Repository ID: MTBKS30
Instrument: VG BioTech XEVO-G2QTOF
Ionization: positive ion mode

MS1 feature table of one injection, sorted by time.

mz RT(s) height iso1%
567.225 263 1.0e3 -
195.065 263 1.0e3 -
330.134 263 1.2e3 -
544.219 263 9.6e2 27
345.134 263 1.8e3 -
449.102 263 9.6e2 -
610.308 263 5.8e2 -
449.110 263 9.2e2 -
544.211 263 6.1e2 41
608.289 264 1.1e3 -
340.192 264 5.9e2 -
358.206 265 5.8e2 -
141.090 265 6.3e2 -
567.235 265 6.0e2 -
368.161 266 6.8e2 -
549.213 266 1.3e3 37
169.087 266 8.3e2 -
440.253 266 6.5e2 -
753.321 266 6.4e2 -
796.370 266 6.1e2 -
604.257 266 1.3e3 -
219.172 267 5.9e2 -
209.153 267 1.7e3 -
549.218 267 1.4e3 -
606.273 267 1.8e3 32
191.143 267 7.6e2 -
371.205 267 5.7e2 -
604.269 267 6.7e2 -
622.259 268 6.3e2 -
608.287 268 9.1e2 -
624.289 268 7.2e2 -
459.297 268 7.3e2 -
712.272 268 6.9e2 -
365.142 269 7.9e2 -
583.224 269 1.1e3 -
219.176 269 9.3e2 -
193.159 269 8.7e2 -
711.268 269 2.0e3 33
175.148 269 1.6e3 16
712.284 269 6.5e2 -
593.297 269 1.3e3 -
565.206 270 5.7e2 -
583.227 270 8.3e2 -
381.137 270 6.1e2 33
608.295 270 1.1e3 -
191.144 270 6.8e2 -
549.223 270 6.0e2 -
469.260 270 5.5e2 -
1028.663 271 1.2e3 -
737.341 271 6.0e2 -
578.298 271 1.5e3 -
558.291 271 7.2e2 -
608.288 271 1.3e3 -
610.305 271 1.0e3 -
1371.544 271 9.6e2 26
1370.521 271 6.8e2 -
624.279 271 6.5e2 -
390.209 271 5.7e2 -
1028.411 272 1.5e3 72
1028.158 272 1.3e3 63
567.230 272 7.8e2 -
1370.557 272 7.2e2 -
737.332 272 6.1e2 -
1371.211 272 1.3e3 36
606.286 272 7.1e2 58
595.316 272 9.1e2 39
211.169 272 1.1e3 20
608.299 272 7.9e2 -
740.354 272 1.2e3 -
551.231 272 1.2e3 -
738.346 272 7.9e2 -
591.281 272 8.3e2 -
609.291 272 5.7e2 -
567.227 273 9.2e2 -
1351.849 273 8.6e2 -
1371.566 273 6.7e2 -
1014.143 273 8.4e2 95
1352.197 273 1.1e3 127
1109.538 273 5.9e2 -
1352.514 273 1.1e3 38
1351.862 273 9.6e2 -
147.116 273 5.5e2 -
550.216 273 7.1e2 -
1028.150 273 6.1e2 -
1353.192 273 6.0e2 -
201.164 274 7.8e2 -
203.178 274 6.9e2 -
1014.390 274 1.1e3 -
1352.856 274 8.8e2 23
627.288 274 8.2e2 -
584.227 274 5.6e2 -
1014.640 274 9.3e2 -
1351.832 274 6.4e2 -
569.238 274 5.7e2 -
1352.202 274 1.1e3 -
737.331 274 6.5e2 -
438.194 274 1.4e3 -
567.227 274 9.7e2 34
444.320 274 7.4e2 -
425.305 274 1.7e3 36
594.291 274 7.7e2 -
461.326 275 7.8e2 -
810.348 275 6.8e2 53
1014.891 275 6.3e2 -
623.381 275 8.1e2 -
438.198 275 1.3e3 16
407.296 275 1.3e3 -
551.236 275 6.5e2 -
167.070 275 1.3e3 -
594.301 275 1.1e3 -
1352.503 275 6.2e2 -
565.208 275 5.7e2 40
219.175 275 8.9e2 -
467.228 275 6.9e2 -
565.219 276 7.8e2 -
616.281 276 5.5e2 87
404.192 276 1.0e3 -
753.327 276 7.1e2 -
565.209 276 8.1e2 33
626.277 276 8.8e2 -
425.309 276 6.8e2 -
956.443 277 7.0e2 -
423.203 277 1.1e3 23
423.255 277 7.9e2 -
608.790 277 7.5e2 -
616.291 277 5.8e2 78
286.637 277 1.3e3 -
219.173 277 7.6e2 -
404.188 277 1.4e3 -
277.633 277 1.0e3 -
608.795 277 8.7e2 -
607.270 277 6.7e2 -
625.279 277 1.5e3 -
451.248 277 1.1e3 33
423.264 277 5.8e2 -
127.039 277 8.1e2 -
269.137 277 7.6e2 -
423.250 277 1.2e3 -
956.427 277 1.1e3 52
295.118 278 1.2e3 -
366.175 278 1.2e3 -
313.128 278 1.0e3 -
231.050 278 9.4e2 -
611.309 278 6.0e2 -
387.105 278 2.0e3 -
810.344 278 8.3e2 -
267.197 278 6.0e2 -
573.272 278 8.4e2 -
794.354 278 7.7e2 -
947.478 278 1.2e3 35
485.215 278 1.1e3 23
267.195 278 7.0e2 -
810.331 279 6.5e2 -
347.056 279 9.6e2 -
786.432 279 8.3e2 -
485.210 279 7.1e2 -
443.315 279 1.7e3 27
457.209 279 1.2e3 -
572.277 279 1.8e3 -
576.299 279 1.8e3 -
407.294 279 1.8e3 -
623.382 279 7.4e2 -
605.369 279 1.2e3 -
810.357 279 8.9e2 -
593.298 279 1.0e3 -
948.487 279 9.1e2 27
101.096 279 8.8e2 -
397.132 279 8.5e2 23
567.226 280 1.5e3 24
83.085 280 1.3e3 -
311.238 280 1.2e3 -
426.308 280 8.6e2 -
810.346 280 8.2e2 46
573.280 280 7.8e2 -
577.306 280 7.1e2 52
592.311 280 6.8e2 -
329.248 280 1.7e3 -
947.486 280 1.7e3 -
325.112 280 6.1e2 -
426.313 280 5.5e2 -
794.344 280 6.2e2 -
311.234 280 8.5e2 -
568.229 280 6.1e2 -
171.099 280 6.2e2 -
175.148 280 1.5e3 -
565.210 280 9.8e2 -
407.297 280 1.0e3 -
235.169 280 7.8e2 -
206.091 280 5.8e2 -
458.211 281 1.2e3 26
453.276 281 5.9e2 -
441.298 281 1.2e3 28
423.291 281 6.0e2 28
171.101 281 6.7e2 -
143.070 282 1.1e3 -
569.245 282 1.1e3 -
755.336 282 7.7e2 -
239.178 282 6.1e2 -
365.142 282 1.6e3 20
453.263 282 1.6e3 32
